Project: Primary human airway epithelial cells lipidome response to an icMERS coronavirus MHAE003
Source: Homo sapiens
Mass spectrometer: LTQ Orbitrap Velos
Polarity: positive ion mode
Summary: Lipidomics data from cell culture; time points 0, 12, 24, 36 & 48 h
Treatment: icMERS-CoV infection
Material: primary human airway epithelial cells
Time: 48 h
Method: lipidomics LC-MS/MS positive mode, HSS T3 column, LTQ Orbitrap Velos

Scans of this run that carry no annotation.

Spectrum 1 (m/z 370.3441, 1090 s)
152.1893,3
169.1955,7
170.2048,5
195.0074,3
211.2288,4
212.2352,7
227.1357,49
296.3637,4
309.3690,4
310.3351,26
313.2850,3
314.3138,23
329.1863,4
335.4167,6
342.4178,4
351.7347,5
352.4376,100
353.3445,57

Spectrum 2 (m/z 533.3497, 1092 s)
133.0866,4
140.1435,8
149.0587,3
176.9924,49
184.0734,5
184.1305,3
184.9950,4
195.0029,100
195.0366,10
199.1329,4
269.0397,13
339.2898,52
376.2607,6
379.2807,7
441.2383,26
459.2481,12
474.8781,5
488.3886,3
492.8816,4
515.2737,11

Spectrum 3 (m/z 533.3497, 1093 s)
177.0581,7
195.0281,35
195.8222,6
348.7585,3
376.2610,4
386.4544,3
389.4059,7
393.4189,5
403.4139,4
407.4854,3
417.5017,4
419.7268,3
420.4178,6
434.5235,6
436.8558,13
441.4411,31
445.4757,4
457.4859,8
459.3333,8
469.9869,5
471.8937,5
472.7646,3
473.4406,13
474.8518,6
476.4178,3
477.4391,7
487.4556,5
496.6867,3
498.5990,6
501.4969,5
503.1371,6
508.0514,5
514.5898,16
515.4781,100
516.5152,18
525.1180,8

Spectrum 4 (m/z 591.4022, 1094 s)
478.5545,9
479.5287,11
531.6636,3
533.4984,100
573.5316,14
574.6023,23

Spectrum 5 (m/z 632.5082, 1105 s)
365.3531,4
434.4765,7
477.5692,25
478.5628,28
519.5939,24
520.5345,100
521.2096,4
545.5942,17
546.6111,31
558.6976,3
559.6678,6
560.6481,4
573.4884,3
614.6230,4
617.6938,6

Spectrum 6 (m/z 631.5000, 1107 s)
433.4533,26
477.5376,22
518.6038,14
519.5369,100
520.5375,3
532.1676,4
545.6131,84
558.6157,6
559.6907,3
575.7015,5
613.7108,6
616.6618,6

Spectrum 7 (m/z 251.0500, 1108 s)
95.0823,19
97.1106,48
113.1157,27
123.1258,100
166.1830,18
217.2042,16
223.9890,17

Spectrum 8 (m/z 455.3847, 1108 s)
208.9810,4
211.2232,4
249.1824,8
283.2186,4
304.2581,7
311.3776,6
317.3261,3
323.3847,20
324.6969,4
325.3891,4
333.3336,4
337.3968,8
343.3581,6
351.8007,4
353.4170,9
355.3676,7
367.2397,8
368.2436,5
371.4368,4
381.3911,31
383.3053,4
391.4510,5
394.4582,4
395.4403,47
397.3969,14
399.4318,12
408.8621,5
410.4691,55
411.4415,7
412.3800,9
413.3480,4
419.4946,14
423.4043,11
425.5070,6
437.4680,100
438.5381,43

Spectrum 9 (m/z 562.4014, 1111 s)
449.5198,8
450.4757,100
451.1911,3
459.5071,3
475.4825,7
476.5252,8
489.4081,4
495.6671,5
499.5440,7
501.5850,3
503.5594,6
504.5630,7
505.5840,7
506.7321,4
516.5447,5
517.5067,6
527.5561,3
532.7126,7
534.7819,3
543.5683,12
544.5453,48
545.5495,28

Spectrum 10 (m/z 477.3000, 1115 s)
364.3918,5
365.3858,10
419.4500,8
420.4703,44
421.4220,100
459.5438,11

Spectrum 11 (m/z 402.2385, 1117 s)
162.2093,4
178.9839,5
236.2720,3
245.1959,4
261.1885,3
276.3312,5
287.3050,3
300.2704,4
302.3593,5
303.3170,4
318.3028,100
319.1910,11
321.3347,6
325.2678,5
330.3919,4
336.9730,3
338.9227,13
342.3617,7
343.3421,10
344.3590,4
345.3533,10
346.3918,11
355.4406,7
357.4219,16
367.3095,10
374.4189,7
383.3897,46
384.3823,76
385.3603,24

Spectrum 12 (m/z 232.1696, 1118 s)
107.1335,7
119.0527,32
123.9301,19
145.1471,8
147.1408,7
156.1996,7
162.2104,62
162.9580,10
172.0963,21
174.1360,22
175.1976,63
182.0333,17
196.7811,14
198.1934,39
204.2592,40
214.2229,100
215.2570,52
